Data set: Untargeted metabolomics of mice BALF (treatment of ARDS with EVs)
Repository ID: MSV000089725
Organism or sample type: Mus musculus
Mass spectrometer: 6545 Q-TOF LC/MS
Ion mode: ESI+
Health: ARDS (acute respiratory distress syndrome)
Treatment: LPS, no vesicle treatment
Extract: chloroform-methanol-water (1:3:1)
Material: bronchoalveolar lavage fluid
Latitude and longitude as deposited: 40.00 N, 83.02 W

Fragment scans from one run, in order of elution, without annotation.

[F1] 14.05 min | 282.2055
145.0986	17
168.1722	51
193.0201	22
224.9275	14
236.9249	14
238.1461	27
250.1775	17
260.8266	26
264.9220	23
282.2040	100

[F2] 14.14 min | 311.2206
153.0890	4
244.1065	3
265.0420	5
278.9836	10
279.0544	12
280.0595	4
293.2068	5
294.0534	3
303.0281	4
311.2204	100

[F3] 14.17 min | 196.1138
78.0403	33
95.0498	100
96.0512	68
121.0300	42
122.0322	35
124.0833	37
150.0651	76
164.9389	40
167.0198	32
168.0740	95

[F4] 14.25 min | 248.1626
199.1644	5
201.9757	4
216.0351	4
216.9501	5
219.1122	14
229.9581	11
231.1976	6
237.1241	15
239.0498	7
248.1616	100

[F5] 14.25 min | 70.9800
53.0381	25
53.0758	1
53.3008	2
70.9814	100

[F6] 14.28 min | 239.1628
84.9594	65
85.0641	83
105.0330	47
109.0986	51
116.9301	40
121.0972	37
174.9531	100
202.9158	73
216.9635	39
239.1602	72

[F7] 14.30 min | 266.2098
208.9324	9
234.9524	7
234.9875	5
241.8974	7
244.1517	5
247.9536	20
247.9888	11
248.1754	5
249.2044	13
266.2105	100

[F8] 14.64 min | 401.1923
81.0190	86
94.0257	20
150.0881	10
164.1043	8
178.1205	15
204.0137	16
221.1755	100
236.1609	21
285.1385	32
401.1956	21

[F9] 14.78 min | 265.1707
73.0302	54
177.1194	96
189.0182	57
218.8769	37
232.9214	69
233.1938	72
233.8900	100
237.2241	36
246.9586	59
247.0808	94

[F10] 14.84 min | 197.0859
81.0691	18
88.9764	6
95.0147	22
97.0329	17
109.0303	25
125.0615	8
133.0979	11
169.1008	13
178.9444	9
197.0849	100

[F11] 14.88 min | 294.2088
221.1180	12
225.8643	4
226.9514	2
230.1141	3
262.0475	2
262.0686	5
262.1336	4
277.1783	3
279.1418	5
294.2081	100

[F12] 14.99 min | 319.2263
58.0652	11
91.0531	29
92.0583	8
171.1013	10
223.9253	10
226.2519	18
227.2560	33
236.9520	9
256.9974	18
319.2242	100

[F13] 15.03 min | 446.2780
111.0432	13
129.0562	53
183.0988	14
201.1138	50
211.1336	17
229.1445	28
351.1319	100
357.1958	17
369.1426	18
429.2555	18

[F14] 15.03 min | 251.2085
69.0708	5
219.0954	2
220.9799	3
251.2070	100

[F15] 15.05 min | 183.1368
57.0684	67
69.0685	52
84.9588	70
86.9531	44
122.9913	95
132.9957	100
136.9285	98
153.0073	63
178.8862	51
183.1335	51

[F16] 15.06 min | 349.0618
78.9843	53
113.0950	100
242.2860	50
252.9332	72
261.1816	65
265.0818	67
284.8737	48
287.1954	55
312.8823	47
349.0581	57

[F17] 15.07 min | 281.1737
72.0891	32
83.0843	42
99.0482	31
121.1026	41
218.0014	33
226.9615	96
231.0714	100
249.1807	28
253.1644	26
281.1713	93

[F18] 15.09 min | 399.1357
171.0119	27
194.9361	24
279.1384	16
307.1943	14
335.1523	100
351.2074	15
367.1767	42
368.3894	22
381.2093	21
399.1346	55

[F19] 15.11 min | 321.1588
55.0524	8
72.0881	3
113.0597	41
203.1375	10
205.1179	22
235.1654	11
256.0140	8
259.0598	8
261.1846	31
321.1602	100

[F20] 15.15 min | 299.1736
92.0510	6
183.0913	30
210.0798	14
211.0872	100
217.1913	5
238.1124	6
253.1327	18
257.1290	8

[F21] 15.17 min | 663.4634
265.1501	6
273.1874	6
439.2077	8
495.2669	62
496.2786	6
497.3854	9
551.3289	100
552.3337	24
607.3920	65
608.3970	13

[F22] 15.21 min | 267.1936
95.0855	2
147.0640	3
155.1447	1
163.0718	2
174.8745	1
207.1147	3
235.9465	2
248.9657	2
267.1936	100

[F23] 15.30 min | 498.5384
213.1420	5
242.2813	5
453.4799	100
454.4831	9

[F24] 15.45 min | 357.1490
88.9774	5
93.0659	5
133.0653	5
260.8999	4
293.0960	7
293.1410	10
307.1614	8
307.2045	5
344.0181	13
357.1494	100

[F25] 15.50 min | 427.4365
86.1000	3
283.2787	2
339.3438	11
394.8945	2
395.0232	2
395.4074	14
396.4125	3
410.7453	2
411.7673	3
427.4357	100

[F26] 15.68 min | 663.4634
327.0771	6
439.2045	12
495.2679	65
496.2669	13
497.3836	6
498.3850	7
551.3287	100
552.3341	13
607.3926	49
608.3912	6

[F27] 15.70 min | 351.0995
83.0842	35
89.0580	40
132.1056	88
218.1637	34
244.3018	35
269.8843	100
287.0036	40
318.8796	64
319.2075	37
333.0714	46

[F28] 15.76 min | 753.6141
301.1417	22
444.1270	1
475.4567	4
727.4240	2
738.0856	1
753.6128	100

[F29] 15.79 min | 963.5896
301.1404	23
685.4368	100
686.4416	19

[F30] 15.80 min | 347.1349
58.0654	7
91.0525	12
111.0798	5
216.9991	100
217.9976	9
254.2846	8
255.2841	5
291.0734	13
291.1599	6
347.1360	9

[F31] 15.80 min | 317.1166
84.9599	100
115.0751	42
215.1135	31
221.1888	34
253.1970	10
299.1529	31

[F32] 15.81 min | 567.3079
89.0582	15
202.0984	7
267.1589	7
277.1001	5
289.1552	42
289.2174	7
295.1907	7
301.1421	100
409.2182	6
567.3123	6

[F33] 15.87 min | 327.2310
67.0523	100
89.0570	60
130.1618	74
162.9638	49
171.0247	49
211.1035	79
211.1182	42
255.1002	61
295.1182	40
295.1748	58

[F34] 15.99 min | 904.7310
242.2855	100
243.2868	7
453.4787	52
476.4671	4
479.4918	4
551.3300	5
607.3908	13
663.4541	14
747.1422	4

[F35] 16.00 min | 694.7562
242.2764	3
376.3189	2
453.4784	33
454.6752	3
513.3340	8
566.3414	5
663.4539	6
671.8096	2
680.1425	2
694.7578	100

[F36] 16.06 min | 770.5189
65.0406	4
108.0803	28
309.1087	2
450.2987	4
456.4929	3
656.1293	3
734.6819	2
747.8635	8
761.1508	2
770.5192	100

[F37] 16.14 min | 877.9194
186.2202	6
425.4490	100
426.4488	7
453.4796	93
454.4827	13

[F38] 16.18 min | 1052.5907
453.4711	5
475.4620	100
476.4645	84
477.4701	10
599.1179	84
600.1213	62
601.1250	5
888.3070	6
951.1047	5

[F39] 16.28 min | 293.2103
57.0702	18
165.0990	15
169.1222	17
197.1243	55
197.1767	5
203.1248	29
214.9441	4
247.1618	6
293.2077	100

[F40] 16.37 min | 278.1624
149.0289	3
246.0501	11
261.2469	5
262.1324	4
278.1617	100

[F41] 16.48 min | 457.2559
81.0194	54
94.0284	12
108.0433	12
122.0573	14
136.0736	12
178.1209	24
221.1764	100
236.1635	37
285.1375	27
457.2561	33

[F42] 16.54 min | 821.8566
86.0981	6
146.9833	7
184.0775	4
397.4170	87
425.4487	100
426.4509	6
571.4732	8
695.4636	14
728.5218	5
754.5378	73

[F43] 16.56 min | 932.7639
270.3169	100
271.3183	6
551.3278	5
607.3914	14
608.3966	4
663.4529	19

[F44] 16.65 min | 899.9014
447.4312	100
448.4343	10
475.4620	96
476.4643	12

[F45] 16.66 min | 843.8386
146.9821	5
191.1086	4
390.3575	5
419.3989	91
420.3998	6
447.4308	100
448.4370	11

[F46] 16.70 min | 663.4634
327.0755	4
383.1395	5
439.2025	9
475.4624	4
495.2693	59
551.3310	100
552.3330	10
607.3929	50
608.3948	10
663.4626	19

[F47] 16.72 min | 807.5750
184.0743	100
185.0776	16
807.5751	15

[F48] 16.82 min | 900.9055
165.1646	5
447.4296	90
448.4326	100
449.4362	9
475.4625	86
476.4659	84

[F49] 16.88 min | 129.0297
85.0233	2
95.0103	6
97.0037	16
100.9327	5
109.0248	11
129.0305	100

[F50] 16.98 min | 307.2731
123.1132	4
307.2740	100

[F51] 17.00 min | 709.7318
130.1603	21
184.0743	28
185.0782	9
186.0779	7
285.2916	100
286.2936	7
425.4439	7
552.3303	5
608.3956	12
664.4603	20

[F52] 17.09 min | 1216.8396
184.0746	100
732.5571	85
733.5569	11

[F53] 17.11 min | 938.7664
133.1022	55
149.0987	15
171.1012	7
189.1135	11
190.1160	10
453.4790	100
454.4416	7
454.4824	98
485.2957	9
486.2916	6

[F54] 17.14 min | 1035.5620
507.2729	31
533.2690	11
550.2791	6
551.2808	100
552.2855	13

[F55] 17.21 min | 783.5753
184.0744	100
185.0772	10
783.5770	11

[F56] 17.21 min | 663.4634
439.2044	16
440.2061	4
495.2682	67
496.2724	9
551.3300	100
552.3343	25
607.3925	84
608.3951	4
663.4630	17

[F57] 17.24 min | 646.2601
60.0791	30
103.0747	14
104.1087	10
240.0305	10
301.2115	15
343.1986	11
450.3007	9
478.3328	13
479.3312	10
646.2598	100

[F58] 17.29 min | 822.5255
86.0974	12
127.0855	4
146.9827	21
549.4858	7
571.4710	12
695.4634	28
696.4662	6
754.5360	100
755.5384	10

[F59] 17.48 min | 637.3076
57.0685	4
89.0602	4
393.0850	9
469.1173	5
525.1849	15
526.1818	5
581.2446	100
582.2471	14
637.3066	36

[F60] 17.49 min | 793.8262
184.0760	8
341.3541	95
342.3563	10
453.4792	100
454.4877	13

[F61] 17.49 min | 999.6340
363.3348	18
364.3381	4
659.2886	100
660.2917	13

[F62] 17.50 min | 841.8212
363.3347	28
501.4768	100
502.4796	15

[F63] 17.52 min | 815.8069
86.0946	7
146.9817	6
363.3335	72
364.3380	20
419.3976	10
475.4603	100
476.4643	13
646.4926	6
770.5024	5
802.5287	6

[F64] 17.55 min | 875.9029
268.3017	4
397.4180	100
398.4180	12
479.4964	98
480.5005	17

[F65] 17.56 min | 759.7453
184.0741	77
185.0773	9
186.0757	6
363.3361	76
364.3401	8
419.3992	100
420.4023	14

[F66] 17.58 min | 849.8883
397.4158	85
398.4216	12
453.4800	100
454.4851	9

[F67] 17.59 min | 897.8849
419.3989	32
501.4778	100
502.4814	14
829.5616	4

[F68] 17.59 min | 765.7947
130.1585	14
369.3859	100
370.3902	8
397.4177	24
625.5225	4

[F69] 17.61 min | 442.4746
186.2219	20
397.4182	100
398.4184	8
424.4340	8

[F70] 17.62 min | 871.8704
419.3997	100
420.4012	6
475.4613	91
476.4644	10
804.5485	4

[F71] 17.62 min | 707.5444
184.0746	100
185.0765	20
707.5424	14

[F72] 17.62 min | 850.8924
397.4162	84
398.4204	100
453.4788	63
454.4841	91
455.4923	6

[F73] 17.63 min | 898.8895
419.3987	28
420.4020	11
501.4783	64
502.4801	100

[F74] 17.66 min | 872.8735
81.0368	5
419.3984	87
420.4024	80
421.4065	10
475.4598	59
476.4642	100
477.4736	11
498.3932	6
504.4935	7
804.5603	6

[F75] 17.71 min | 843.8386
391.3669	94
392.3710	8
397.4165	51
398.4205	7
419.3986	12
447.4281	6
475.4611	100
476.4678	9
785.4503	5

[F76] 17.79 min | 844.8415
86.0951	13
391.3668	65
392.3721	53
397.4194	29
398.4200	45
419.3976	10
447.4287	10
475.4619	64
476.4645	100
785.4509	13

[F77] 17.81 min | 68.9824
69.0323	100

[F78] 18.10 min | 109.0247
76.9278	39
79.0143	23
89.0169	2
92.9839	15
93.0014	4
107.0101	6
109.0247	100

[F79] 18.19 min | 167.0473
58.9415	13
104.9483	12
116.9590	18
116.9841	12
134.9599	100
135.0052	9
135.0187	9
138.9827	7
139.9350	8
167.0467	63

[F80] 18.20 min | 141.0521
76.9288	9
76.9977	4
79.0134	9
85.0993	4
108.9545	21
109.0235	30
112.9634	5
122.9907	6
138.9891	4
141.0503	100

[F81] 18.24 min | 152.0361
89.9999	11
95.9309	6
119.9666	5
119.9794	6
124.9640	7
130.9796	5
134.0232	9
135.1585	4
135.9446	9
152.0389	100

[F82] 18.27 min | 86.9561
51.7378	25
54.9483	49
58.9508	100
76.3425	34

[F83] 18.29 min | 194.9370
84.9595	27
130.9669	32
148.9692	22
159.0528	21
162.9381	21
162.9938	73
176.9542	20
176.9945	16
178.9551	30
194.9374	100

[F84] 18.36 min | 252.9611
188.9193	10
206.9138	7
208.0967	8
220.9394	7
220.9679	21
220.9827	12
234.9469	29
236.9123	8
243.9546	7
252.9623	100

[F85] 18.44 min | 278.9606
84.9604	39
149.0264	35
170.9265	30
172.8627	31
214.9169	100
214.9416	67
214.9569	45
214.9851	35
216.9424	48
242.9368	42

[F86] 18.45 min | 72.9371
52.2299	5
55.0548	71
56.9635	21
72.9379	100

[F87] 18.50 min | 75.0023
65.9769	19
75.0019	100

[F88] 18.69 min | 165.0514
56.9417	27
84.9588	26
86.9536	38
88.9686	100
100.9328	38
103.0134	39
117.0306	64
119.0108	23
132.9034	28
146.9600	15

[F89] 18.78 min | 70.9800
70.9803	26
71.0493	100
71.0910	1

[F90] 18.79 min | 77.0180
58.9538	21
59.0077	29
59.0302	100
66.9810	5
75.0037	4

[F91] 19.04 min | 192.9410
146.9779	21
161.0168	8
165.8943	12
174.9205	11
174.9781	8
175.0006	10
175.0228	10
178.9236	11
183.9227	10
192.9410	100

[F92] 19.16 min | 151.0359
73.0029	17
86.9570	20
88.9980	26
95.0110	16
102.9402	15
103.0146	100
118.9218	40
119.0104	38
132.9510	21
133.0234	20

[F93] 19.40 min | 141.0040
67.9324	6
84.9622	9
109.0252	13
112.9874	9
113.9341	11
118.9881	13
122.9299	31
123.0055	100
126.9831	14
141.0020	50

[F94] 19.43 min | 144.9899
75.9438	8
84.9603	87
100.9327	6
101.0071	11
112.9522	7
126.9846	7
127.0318	8
134.9394	13
135.9318	9
144.9889	100

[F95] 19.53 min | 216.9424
93.0121	14
136.9899	10
150.9624	31
152.9013	9
152.9523	9
168.9174	16
180.9755	29
184.9522	22
190.9011	10
198.9316	100

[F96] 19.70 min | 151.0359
56.9657	14
103.0129	4
121.0041	12
122.9499	6
123.0072	9
132.9016	19
132.9180	12
132.9595	67
133.0229	22
151.0349	100

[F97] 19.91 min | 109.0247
60.9869	5
62.9479	5
76.9949	4
79.0123	15
80.9916	9
90.9055	5
90.9788	13
95.0104	4
102.0073	9
109.0248	100

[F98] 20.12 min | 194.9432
84.9597	89
130.9681	72
146.9391	15
149.0018	49
162.9059	40
162.9517	44
162.9888	50
166.9209	36
176.9766	100
185.9362	54

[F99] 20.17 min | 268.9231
84.9579	43
198.9274	30
200.9286	37
214.9503	34
218.9409	37
222.9150	72
222.9364	40
232.9077	51
232.9546	58
250.9142	100

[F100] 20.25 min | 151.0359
88.9160	17
103.0165	10
106.9438	9
118.9795	11
123.0123	45
127.9475	18
132.9018	15
132.9593	44
133.0257	49
151.0358	100

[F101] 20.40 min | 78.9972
60.9863	31
61.0109	4
76.9979	12
78.9950	100

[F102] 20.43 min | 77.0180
58.9694	50
59.0058	13
67.9742	17
75.0032	100
77.0166	100

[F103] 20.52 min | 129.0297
55.9340	20
56.9425	71
74.9320	8
84.9593	46
85.0234	26
92.9777	12
95.0076	10
97.0041	100
100.9335	27
100.9541	26

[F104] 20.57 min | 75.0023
56.9669	5
75.0032	100

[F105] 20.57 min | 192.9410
93.0090	9
120.9803	18
121.0087	11
129.0179	8
131.0046	18
146.9390	13
155.9716	9
173.9348	22
174.9827	20
192.9395	100

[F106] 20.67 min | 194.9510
84.9592	100
86.9543	10
88.9782	14
120.9520	10
122.9691	34
132.9547	31
150.9651	34
158.9537	12
166.9608	17
194.9523	12

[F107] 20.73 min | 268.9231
178.9371	4
200.9269	3
212.9219	3
218.9451	4
232.9549	11
236.9482	11
241.8862	8
250.9150	14
250.9654	31
268.9219	100

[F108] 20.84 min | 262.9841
212.9440	35
226.9303	26
229.9021	26
230.8900	17
230.9787	28
234.8699	21
243.8742	42
244.9190	100
244.9449	81
262.9859	96

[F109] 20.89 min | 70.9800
58.8561	5
70.9799	100

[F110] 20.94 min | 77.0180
56.9630	21
58.9701	40
59.0047	30
59.0288	14
61.8362	4
67.9743	82
68.0172	4
75.0031	100
77.0179	20

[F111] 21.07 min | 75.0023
60.9876	15
75.0024	100

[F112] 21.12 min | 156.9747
96.9952	6
100.9985	10
120.9586	2
124.9263	9
138.9651	49
147.0128	10
147.9308	7
147.9672	6
156.9739	100

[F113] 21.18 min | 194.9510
84.9599	100
104.9569	14
120.9524	26
121.0664	14
136.0472	17
138.9647	28
150.9620	36
166.9609	46
176.9655	19
194.9504	20

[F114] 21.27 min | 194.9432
56.9661	23
84.9621	100
122.9668	37
147.0235	15
148.9522	18
150.9351	16
150.9651	88
166.9591	25
176.9086	21
176.9494	22

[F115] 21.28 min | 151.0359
56.9429	47
84.9617	42
86.9588	36
88.9126	64
95.0189	36
100.9327	100
103.0141	90
104.9934	80
118.9665	39
119.0110	63

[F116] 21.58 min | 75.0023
56.9651	13
60.9629	37
60.9865	31
65.9878	31
75.0010	100

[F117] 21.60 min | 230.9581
84.9599	100
134.9411	28
166.9606	27
170.9594	36
180.9734	28
180.9876	14
182.9369	48
194.9367	18
198.9291	31
212.9432	30

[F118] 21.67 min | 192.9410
55.9338	9
79.9861	7
84.9595	100
104.9944	9
128.9378	10
130.9474	7
131.0068	17
142.9524	8
147.9342	15
172.9374	14
